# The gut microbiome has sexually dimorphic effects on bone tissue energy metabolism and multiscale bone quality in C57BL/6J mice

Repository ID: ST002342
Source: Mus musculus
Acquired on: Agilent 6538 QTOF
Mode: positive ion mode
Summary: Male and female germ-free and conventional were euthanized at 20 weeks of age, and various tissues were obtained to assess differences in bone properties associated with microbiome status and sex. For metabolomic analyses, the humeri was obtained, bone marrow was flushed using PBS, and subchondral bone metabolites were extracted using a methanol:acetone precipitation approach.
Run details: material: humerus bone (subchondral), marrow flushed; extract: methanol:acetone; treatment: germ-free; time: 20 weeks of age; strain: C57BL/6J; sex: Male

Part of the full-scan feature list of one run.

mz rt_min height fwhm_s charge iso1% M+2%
116.106 22.98 3.2e3 15 - - -
734.812 22.98 2.9e3 37 - - -
954.742 22.98 2.2e3 27 - - -
284.907 23.01 3.2e3 75 - - -
1006.752 23.01 2.8e3 15 - - -
1074.742 23.03 2.4e3 20 - - -
437.183 23.05 4.9e3 19 - - -
215.119 23.05 3.3e3 40 - - -
614.810 23.05 2.4e3 33 - - -
718.845 23.05 2.4e3 18 - - -
886.759 23.10 2.6e3 54 - - -
174.143 23.10 2.2e3 8 - - -
215.124 23.14 3.1e3 11 - - -
175.030 23.14 2.9e3 40 - - -
750.783 23.14 2.9e3 61 - - -
530.855 23.16 2.9e3 48 - - -
705.573 23.19 1.9e3 19 - - -
227.158 23.23 3.0e3 16 - - -
682.794 23.23 2.6e3 11 - - -
818.770 23.23 2.5e3 57 - - -
422.875 23.25 4.4e3 106 - - -
598.833 23.25 4.3e3 11 - - -
1006.756 23.25 2.9e3 50 - - -
162.996 23.28 4.4e3 46 - - -
354.892 23.28 3.4e3 29 - - -
666.822 23.30 3.2e3 60 - - -
146.978 23.32 3.2e3 10 - - -
490.861 23.41 2.7e3 56 - - -
964.773 23.44 5.1e3 87 - - -
938.770 23.44 3.7e3 80 - - -
1100.748 23.46 3.8e3 87 - - -
870.781 23.46 3.2e3 80 - - -
447.901 23.46 3.0e3 35 - - -
1142.730 23.46 2.2e3 26 - - -
1314.733 23.48 2.9e3 52 - - -
1382.721 23.48 2.4e3 30 - - -
268.257 23.50 2.3e3 15 - - -
854.816 23.53 3.3e3 89 - - -
898.785 23.53 2.5e3 71 - - -
231.053 23.53 2.2e3 14 - - -
880.817 23.55 4.5e3 80 - - -
694.824 23.55 4.2e3 82 - - -
762.809 23.55 3.6e3 89 - - -
786.826 23.55 3.3e3 37 - - -
431.913 23.55 3.0e3 61 - - -
991.793 23.55 2.4e3 29 - - -
734.812 23.55 2.3e3 18 - - -
1084.775 23.57 3.3e3 44 - - -
666.822 23.57 2.9e3 16 - - -
227.037 23.57 2.5e3 59 - - -
1304.700 23.57 2.2e3 29 - - -
1016.788 23.60 3.4e3 57 - - -
1236.720 23.60 3.0e3 59 - - -
907.817 23.60 2.6e3 34 - - -
490.861 23.60 2.5e3 40 - - -
966.771 23.60 2.4e3 23 - - -
1246.748 23.62 4.1e3 52 - - -
558.852 23.62 3.9e3 78 - - -
923.804 23.62 2.9e3 104 - - -
295.147 23.62 2.7e3 30 - - -
1059.778 23.64 1.9e3 12 - - -
166.133 23.66 5.5e3 12 - - -
1032.762 23.66 4.5e3 89 - - -
703.855 23.66 2.8e3 34 - - -
227.950 23.69 6.2e3 109 - - -
948.803 23.69 4.1e3 75 - - -
771.845 23.69 3.7e3 59 - - -
1152.761 23.69 2.3e3 26 - - -
1178.759 23.71 4.9e3 69 - - -
363.925 23.71 2.4e3 11 - - -
1074.747 23.71 2.4e3 15 - - -
990.786 23.71 2.3e3 38 - - -
1168.734 23.73 3.3e3 69 - - -
567.882 23.73 2.8e3 34 - - -
124.160 23.73 2.6e3 34 - - -
744.848 23.75 6.4e3 40 - - -
812.830 23.75 4.2e3 95 - - -
839.831 23.75 3.3e3 79 - - -
626.838 23.75 3.3e3 63 - - -
922.800 23.75 2.7e3 57 - - -
830.796 23.78 3.1e3 68 - - -
802.797 23.78 2.3e3 12 - - -
227.158 23.80 2.8e3 30 - - -
106.955 23.80 2.1e3 8 - - -
298.971 23.87 3.2e3 8 - - -
635.874 23.87 2.3e3 20 - - -
787.831 23.89 3.1e3 129 - - -
515.882 23.89 2.2e3 10 - - -
389.243 23.91 2.6e3 8 - - -
166.133 23.94 5.1e3 11 - - -
139.104 23.94 5.1e3 25 - - -
104.958 23.94 4.0e3 157 - - -
437.190 23.96 6.6e3 29 - - -
666.822 23.98 2.3e3 20 - - -
161.013 24.03 2.6e3 8 - - -
169.168 24.07 2.3e3 14 - - -
499.901 24.07 2.2e3 11 - - -
453.164 24.09 2.9e3 26 - - -
254.244 24.09 2.0e3 15 - - -
1168.736 24.09 2.0e3 25 - - -
215.139 24.12 2.3e3 18 - - -
1006.758 24.12 2.0e3 8 - - -
515.882 24.14 2.1e3 8 - - -
898.783 24.19 1.6e3 20 - - -
162.992 24.23 5.5e3 18 - - -
141.134 24.23 2.3e3 41 - - -
567.882 24.23 2.3e3 8 - - -
1032.752 24.25 2.5e3 12 - - -
331.204 24.28 1.9e3 16 - - -
284.907 24.32 2.2e3 26 - - -
161.013 24.34 2.6e3 7 - - -
102.257 24.34 1.7e3 18 - - -
188.026 24.37 2.4e3 19 - - -
515.882 24.37 2.1e3 12 - - -
102.310 24.37 1.7e3 18 - - -
651.855 24.41 2.0e3 11 - - -
213.139 24.44 2.1e3 8 - - -
336.925 24.48 3.9e3 18 - - -
139.104 24.48 3.7e3 25 - - -
102.215 24.50 2.3e3 19 - - -
190.039 24.53 2.3e3 16 - - -
102.267 24.53 2.1e3 14 - - -
703.855 24.53 2.0e3 10 - - -
162.012 24.57 2.7e3 10 - - -
1032.759 24.57 2.0e3 20 - - -
133.956 24.64 2.4e3 12 - - -
215.124 24.64 2.2e3 8 - - -
102.317 24.69 1.6e3 11 - - -
379.913 24.73 1.8e3 11 - - -
336.918 24.78 3.1e3 14 - - -
217.077 24.80 2.4e3 25 - - -
268.257 24.80 1.7e3 10 - - -
